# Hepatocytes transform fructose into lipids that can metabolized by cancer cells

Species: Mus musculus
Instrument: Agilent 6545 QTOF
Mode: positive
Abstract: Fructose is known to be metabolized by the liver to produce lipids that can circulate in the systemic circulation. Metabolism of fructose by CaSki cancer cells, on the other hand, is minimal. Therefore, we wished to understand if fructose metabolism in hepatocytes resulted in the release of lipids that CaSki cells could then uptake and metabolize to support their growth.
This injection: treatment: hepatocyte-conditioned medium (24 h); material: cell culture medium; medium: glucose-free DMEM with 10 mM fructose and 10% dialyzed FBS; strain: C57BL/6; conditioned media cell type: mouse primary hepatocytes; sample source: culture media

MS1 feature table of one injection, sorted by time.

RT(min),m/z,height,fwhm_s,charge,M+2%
7.71,440.4,2.8e2,9,-,-
7.71,1188.7,2.5e2,10,-,-
7.71,1166.7,4.1e2,23,-,-
7.71,284.3,2.7e2,5,-,-
7.74,672.4,4.0e2,10,-,-
7.74,892.5,3.3e2,8,-,-
7.74,588.8,2.9e2,3,-,-
7.74,1100.8,2.8e2,5,-,-
7.75,456.8,2.5e2,4,-,-
7.76,528.9,3.1e2,6,-,-
7.76,1320.7,4.1e2,3,-,-
7.78,756.4,4.4e2,4,-,-
7.78,660.7,3.3e2,11,-,-
7.81,836.7,3.8e2,17,-,-
7.84,572.4,3.5e2,6,-,-
7.86,434.8,4.5e2,28,-,-
7.86,285.2,3.6e2,3,-,-
7.90,672.4,2.6e2,3,-,-
7.91,257.3,3.0e2,7,-,-
7.95,412.9,4.7e2,28,-,-
7.95,434.8,2.8e2,2,-,-
7.95,616.5,3.4e2,7,-,-
7.96,496.4,4.3e2,7,-,-
7.96,892.5,3.8e2,17,-,-
7.96,678.5,2.6e2,6,-,-
7.97,528.9,2.9e2,5,-,-
7.97,776.5,2.8e2,4,-,-
7.98,473.4,4.3e2,30,-,-
8.00,456.8,3.0e2,3,-,-
8.00,572.4,3.0e2,6,-,-
8.00,660.7,4.2e2,12,-,-
8.01,836.8,4.6e2,78,-,-
8.02,214.9,4.0e2,11,-,-
8.02,672.4,3.2e2,3,-,-
8.03,564.6,3.8e2,11,-,-
8.03,1100.8,2.5e2,6,-,-
8.05,398.4,2.9e2,3,-,-
8.06,455.5,5.0e2,6,-,-
8.06,257.3,4.7e2,4,-,-
8.06,355.3,3.9e2,6,-,-
8.07,284.3,4.5e2,3,-,-
8.10,1012.7,3.0e2,15,-,-
8.13,1166.7,3.6e2,3,-,-
8.13,452.4,3.1e2,4,-,-
8.13,864.5,3.0e2,3,-,-
8.13,820.5,2.4e2,5,-,-
8.15,214.9,3.7e2,3,-,-
8.20,298.3,4.7e2,12,-,-
8.20,572.4,3.0e2,11,-,-
8.22,257.3,3.7e2,7,-,-
8.22,660.7,3.7e2,17,-,-
8.23,716.4,4.2e2,48,-,-
8.23,610.8,4.0e2,22,-,-
8.23,616.5,3.7e2,5,-,-
8.24,456.8,2.6e2,4,-,-
8.27,672.4,2.8e2,5,-,-
8.28,632.8,3.6e2,9,-,-
8.29,370.4,2.4e2,4,-,-
8.30,1320.7,3.5e2,8,-,-
8.30,1166.7,3.3e2,3,-,-
8.34,214.9,2.9e2,4,-,-
8.35,528.4,3.8e2,15,-,-
8.39,820.5,3.3e2,26,-,-
8.39,864.5,3.1e2,4,-,-
8.39,616.5,3.1e2,6,-,-
8.41,632.8,2.8e2,2,-,-
8.42,456.8,3.2e2,10,-,-
8.44,572.4,3.9e2,8,-,-
8.48,610.8,3.3e2,8,-,-
8.49,858.7,2.7e2,4,-,-
8.50,660.7,3.7e2,4,-,-
8.51,1166.7,3.4e2,32,-,-
8.53,667.5,3.7e2,5,-,-
8.54,1012.7,3.9e2,41,-,-
8.58,456.8,3.0e2,6,-,-
8.58,908.6,2.7e2,8,-,-
8.58,616.5,3.3e2,5,-,-
8.60,924.8,5.0e2,85,-,-
8.63,645.5,4.6e2,4,-,-
8.64,398.4,4.4e2,15,-,-
8.65,660.8,4.9e2,17,-,-
8.66,434.8,4.1e2,40,-,-
8.66,390.9,3.3e2,3,-,-
8.67,623.5,5.2e2,5,-,-
8.67,716.4,3.9e2,18,-,-
8.68,624.0,3.2e2,2,-,-
8.68,672.4,2.6e2,6,-,-
8.73,908.6,4.1e2,3,-,-
8.73,257.3,3.8e2,56,-,-
8.73,214.9,3.2e2,14,-,-
8.76,616.5,2.9e2,6,-,-
8.76,236.9,2.6e2,4,-,-
8.76,858.7,2.5e2,6,-,-
8.77,864.5,2.9e2,4,-,-
8.78,601.4,4.7e2,9,-,-
8.78,484.4,3.3e2,33,-,-
8.79,456.8,3.0e2,4,-,-
8.79,936.6,2.8e2,5,-,-
8.81,412.9,5.2e2,36,-,-
8.82,601.9,3.2e2,5,-,-
8.84,579.9,2.9e2,5,-,-
8.86,579.4,4.9e2,6,-,-
8.86,660.7,3.3e2,3,-,-
8.86,209.2,3.2e2,6,-,-
8.87,716.4,3.2e2,10,-,-
8.89,266.2,4.0e2,6,-,-
8.89,610.8,2.9e2,5,-,-
8.90,227.2,4.1e2,5,-,-
8.91,459.4,4.6e2,2,-,-
8.92,221.2,4.7e2,4,-,-
8.92,475.4,3.8e2,5,-,-
8.93,660.7,3.4e2,6,-,-
8.94,557.4,4.7e2,5,-,-
8.95,236.9,2.7e2,3,-,-
8.97,1166.7,2.7e2,4,-,-
8.99,434.8,3.8e2,32,-,-
9.04,456.8,3.5e2,14,-,-
9.04,528.4,3.1e2,12,-,-
9.04,214.9,2.9e2,3,-,-
9.06,574.4,4.1e2,4,-,-
9.06,660.8,3.4e2,13,-,-
9.11,892.5,2.9e2,4,-,-
9.12,1122.7,2.8e2,2,-,-
9.13,610.8,3.6e2,5,-,-
9.15,1188.7,2.6e2,3,-,-
9.16,513.4,3.8e2,10,-,-
9.16,440.4,3.5e2,4,-,-
9.19,528.4,3.5e2,9,-,-
9.19,632.8,3.0e2,4,-,-
9.19,892.5,2.9e2,11,-,-
9.22,616.5,3.1e2,7,-,-
9.24,660.8,4.2e2,6,-,-
9.24,1166.7,3.4e2,9,-,-
9.24,214.9,3.2e2,5,-,-
9.26,408.3,2.8e2,2,-,-
9.27,1012.7,2.9e2,22,-,-
9.36,236.9,4.0e2,14,-,-
9.36,214.9,3.4e2,4,-,-
9.41,1012.7,3.7e2,4,-,-
9.41,572.4,3.5e2,5,-,-
9.42,632.8,3.7e2,37,-,-
9.43,244.2,5.4e2,5,-,-
9.43,181.2,4.5e2,4,-,-
9.43,209.2,3.4e2,5,-,-
9.43,227.2,3.3e2,5,-,-
9.44,440.4,2.8e2,7,-,-
9.45,412.9,4.8e2,54,-,-
9.46,175.1,5.3e2,6,-,-
9.46,1166.7,3.2e2,19,-,-
9.46,892.5,3.1e2,4,-,-
9.46,488.5,5.5e2,7,-,-
9.46,266.2,4.5e2,6,-,-
9.48,456.8,3.9e2,9,-,-
9.48,716.4,3.7e2,57,-,-
9.48,484.4,3.0e2,13,-,-
9.49,836.8,5.1e2,67,-,-
9.51,726.8,3.7e2,16,-,-
9.51,528.4,3.3e2,10,-,-
9.51,257.3,3.2e2,11,-,-
9.51,572.4,3.5e2,6,-,-
9.52,434.8,5.1e2,17,-,-
9.53,864.5,4.2e2,5,-,-
9.54,848.5,4.9e2,70,-,-
9.54,265.3,2.5e2,4,-,-
9.55,724.4,4.6e2,3,-,-
9.57,1144.7,3.7e2,12,-,-
9.57,616.5,3.1e2,8,-,-
9.62,892.5,3.6e2,17,-,-
9.65,682.8,3.3e2,11,-,-
9.66,858.7,3.4e2,3,-,-
9.66,588.8,2.4e2,5,-,-
9.67,610.8,3.7e2,16,-,-
9.67,660.5,3.6e2,34,-,-
9.70,659.4,4.0e2,12,-,-
9.71,528.4,3.4e2,2,-,-
9.73,788.6,2.9e2,3,-,-
9.75,637.4,3.4e2,5,-,-
9.75,660.0,2.8e2,5,-,-
9.75,1144.7,2.7e2,16,-,-
9.75,682.0,2.4e2,6,-,-
9.77,616.5,3.4e2,6,-,-
9.77,540.3,3.3e2,5,-,-
9.78,924.8,3.4e2,10,-,-
9.80,738.4,5.0e2,5,-,-
9.80,214.9,3.4e2,3,-,-
9.80,637.5,3.6e2,7,-,-
9.80,484.4,3.0e2,11,-,-
9.83,528.4,3.2e2,9,-,-
9.88,660.0,3.8e2,7,-,-
9.88,434.8,3.2e2,9,-,-
9.89,408.3,3.1e2,4,-,-
9.90,1012.7,3.8e2,42,-,-
9.90,265.3,3.5e2,8,-,-
9.90,858.7,2.9e2,12,-,-
9.94,632.8,3.1e2,9,-,-
9.94,257.3,3.1e2,6,-,-
9.96,593.4,3.9e2,6,-,-
9.96,616.0,3.8e2,6,-,-
9.96,682.0,3.3e2,4,-,-
9.96,236.9,2.7e2,5,-,-
9.97,804.5,4.4e2,37,-,-
9.97,726.8,2.9e2,7,-,-
9.97,563.6,2.8e2,6,-,-
10.00,610.8,3.0e2,6,-,-
10.01,638.0,4.3e2,11,-,-
10.03,725.5,2.7e2,4,-,-
10.06,224.9,3.6e2,6,-,-
10.06,660.0,3.1e2,6,-,-
10.06,1144.7,2.9e2,5,-,-
10.09,484.4,3.9e2,13,-,-
10.09,1166.7,2.3e2,2,-,-
10.10,716.4,2.8e2,5,-,-
10.11,659.5,5.0e2,28,-,-
10.12,726.0,3.0e2,3,-,-
10.13,858.7,3.6e2,3,-,-
10.14,632.8,3.1e2,8,-,-
10.14,748.8,4.9e2,7,-,-
10.14,610.8,4.2e2,17,-,-
10.16,458.4,3.2e2,4,-,-
10.17,654.8,2.9e2,3,-,-
10.18,326.3,2.8e2,4,-,-
10.18,726.8,2.7e2,6,-,-
10.19,257.3,4.5e2,8,-,-
10.19,228.2,3.5e2,10,-,-
10.19,302.2,3.5e2,5,-,-
10.20,214.9,4.3e2,16,-,-
10.20,262.3,4.1e2,6,-,-
10.20,660.5,3.1e2,6,-,-
10.21,301.2,4.7e2,5,-,-
10.21,265.3,4.1e2,7,-,-
10.22,281.3,3.6e2,4,-,-
10.24,747.5,4.6e2,7,-,-
10.24,236.9,3.4e2,18,-,-
10.24,616.0,3.4e2,4,-,-
10.24,704.0,2.9e2,5,-,-
10.25,565.6,4.2e2,3,-,-
10.26,1122.7,2.6e2,3,-,-
10.27,456.8,3.7e2,23,-,-
10.27,748.0,3.6e2,6,-,-
10.28,1144.7,2.8e2,4,-,-
10.28,716.4,3.9e2,2,-,-
10.33,726.0,4.5e2,9,-,-
10.33,390.9,3.0e2,4,-,-
10.34,571.9,5.2e2,10,-,-
10.34,760.5,4.5e2,65,-,-
10.36,632.8,4.2e2,11,-,-
10.38,434.8,4.1e2,45,-,-
10.38,836.8,4.1e2,38,-,-
10.38,593.9,4.1e2,21,-,-
10.39,549.4,4.4e2,14,-,-
10.39,484.4,3.3e2,5,-,-
10.40,458.4,5.3e2,7,-,-
10.40,527.4,2.8e2,3,-,-
10.43,214.9,3.5e2,8,-,-
10.43,638.0,4.0e2,23,-,-
10.45,527.4,5.0e2,28,-,-
10.45,456.8,3.9e2,9,-,-
10.45,1012.7,3.6e2,18,-,-
10.45,716.4,3.5e2,15,-,-
10.46,892.5,3.1e2,8,-,-
10.47,748.8,4.7e2,4,-,-
10.48,864.5,3.2e2,7,-,-
10.49,682.8,3.7e2,10,-,-
10.51,236.9,3.8e2,10,-,-
10.55,484.4,4.0e2,10,-,-
10.57,748.8,5.2e2,6,-,-
10.57,880.7,3.2e2,4,-,-
10.58,591.6,4.1e2,5,-,-
10.58,571.9,3.8e2,5,-,-
10.60,505.4,3.5e2,3,-,-
10.61,858.7,3.3e2,23,-,-
10.62,528.4,3.8e2,12,-,-
10.62,616.0,4.7e2,22,-,-
10.66,748.7,3.5e2,7,-,-
10.67,412.9,3.9e2,33,-,-
10.67,593.9,3.7e2,5,-,-
10.67,456.8,3.4e2,7,-,-
10.73,632.8,3.9e2,15,-,-
10.74,703.5,3.9e2,10,-,-
10.74,549.9,3.4e2,8,-,-
10.76,610.8,3.6e2,6,-,-
10.76,638.5,3.3e2,7,-,-
10.76,704.0,3.2e2,5,-,-
10.77,716.4,3.7e2,15,-,-
10.77,848.5,4.3e2,71,-,-
10.77,748.8,4.2e2,10,-,-
10.77,214.9,3.7e2,3,-,-
10.79,224.9,3.9e2,12,-,-
10.84,704.0,3.4e2,4,-,-
10.88,1012.7,3.0e2,19,-,-
10.92,748.8,4.9e2,8,-,-
10.93,760.5,3.2e2,7,-,-
10.93,473.4,3.0e2,8,-,-
10.97,748.8,3.8e2,5,-,-
10.97,214.9,3.1e2,5,-,-
10.98,858.7,3.3e2,11,-,-
10.99,880.7,3.0e2,6,-,-
11.00,682.0,3.9e2,23,-,-
11.00,704.0,3.6e2,4,-,-
11.00,946.8,3.5e2,25,-,-
11.01,483.4,3.3e2,3,-,-
11.01,224.9,4.6e2,7,-,-
11.02,434.8,4.8e2,34,-,-
11.02,864.5,2.7e2,6,-,-
11.04,412.9,3.9e2,37,-,-
11.04,276.3,3.0e2,3,-,-
11.05,632.8,3.2e2,9,-,-
11.05,725.5,2.9e2,4,-,-
11.06,748.8,4.3e2,4,-,-
11.08,483.4,3.2e2,5,-,-
11.10,654.8,2.8e2,7,-,-
11.11,1012.7,3.7e2,5,-,-
11.15,528.4,4.4e2,39,-,-
11.15,860.7,3.4e2,10,-,-
11.17,816.6,2.4e2,4,-,-
11.18,527.9,5.2e2,7,-,-
11.19,1036.8,3.6e2,5,-,-
11.26,748.8,4.1e2,2,-,-
11.26,682.0,2.7e2,4,-,-
11.27,456.8,4.5e2,116,-,-
11.27,892.5,3.4e2,16,-,-
11.27,704.5,3.1e2,8,-,-
11.28,748.8,4.3e2,2,-,-
11.29,224.9,3.9e2,8,-,-
11.29,681.5,3.4e2,12,-,-
11.30,992.7,4.2e2,9,-,-
11.35,816.6,3.0e2,7,-,-
11.39,593.9,3.3e2,3,-,-
11.40,948.7,4.4e2,11,-,-
11.40,473.4,2.9e2,4,-,-
11.41,440.5,3.4e2,8,-,-
11.43,483.4,4.7e2,9,-,-
11.43,672.4,3.0e2,6,-,-
11.44,224.9,3.8e2,15,-,-
11.45,637.5,4.6e2,13,-,-
11.46,549.9,3.8e2,4,-,-
11.46,616.0,2.6e2,3,-,-
11.47,772.6,2.7e2,2,-,-
11.48,440.4,3.7e2,4,-,-
11.48,704.5,3.2e2,5,-,-
11.49,528.4,5.1e2,62,-,-
11.51,632.8,3.4e2,6,-,-
11.52,858.7,3.8e2,33,-,-
11.53,904.7,5.5e2,7,-,-
11.54,527.9,3.0e2,4,-,-
11.55,505.4,4.0e2,18,-,-
11.55,461.4,3.3e2,4,-,-
11.55,440.4,3.4e2,6,-,-
11.55,880.7,3.4e2,24,-,-
11.55,654.8,3.1e2,4,-,-
11.56,660.7,5.4e2,31,-,-
11.56,816.6,3.8e2,13,-,-
11.56,905.7,3.7e2,6,-,-
11.57,748.8,3.4e2,5,-,-
11.57,946.8,3.1e2,8,-,-
11.58,549.9,3.0e2,4,-,-
11.58,429.2,2.6e2,2,-,-
11.59,572.4,4.9e2,56,-,-
11.59,492.4,4.8e2,5,-,-
11.62,990.7,3.8e2,24,-,-
11.63,412.9,2.8e2,11,-,-
11.64,936.6,3.2e2,6,-,-
11.65,484.4,3.4e2,22,-,-
11.65,772.6,3.3e2,9,-,-
11.66,638.0,4.0e2,4,-,-
11.68,440.4,3.0e2,6,-,-
11.69,571.9,3.5e2,8,-,-
11.69,748.8,3.5e2,5,-,-
11.69,654.8,2.7e2,4,-,-
11.70,236.9,4.4e2,13,-,-
11.70,632.8,3.6e2,9,-,-
11.70,637.5,2.8e2,4,-,-
11.71,704.5,3.2e2,13,-,-
11.73,324.3,5.1e2,6,-,-
11.74,286.9,3.3e2,4,-,-
11.78,816.6,4.9e2,15,-,-
11.78,224.9,3.3e2,11,-,-
11.79,748.8,4.0e2,6,-,-
11.80,968.8,3.2e2,15,-,-
11.80,948.7,3.2e2,5,-,-
11.82,817.6,3.8e2,6,-,-
11.84,946.8,2.8e2,3,-,-
11.85,315.2,3.8e2,6,-,-
11.85,638.0,3.2e2,4,-,-
11.85,892.5,3.0e2,11,-,-
11.87,484.4,3.4e2,11,-,-
11.87,990.7,3.2e2,5,-,-
11.88,728.6,3.2e2,4,-,-
11.88,632.8,3.2e2,9,-,-
11.89,858.7,3.5e2,17,-,-
11.92,904.7,3.1e2,12,-,-
11.93,593.4,3.7e2,6,-,-
11.93,571.4,3.9e2,21,-,-
11.93,214.9,3.3e2,5,-,-
11.94,236.9,4.0e2,7,-,-
11.95,637.5,3.7e2,8,-,-
11.98,773.6,2.8e2,5,-,-
12.00,860.7,3.8e2,12,-,-
12.00,1012.7,3.2e2,12,-,-
12.02,723.6,4.3e2,4,-,-
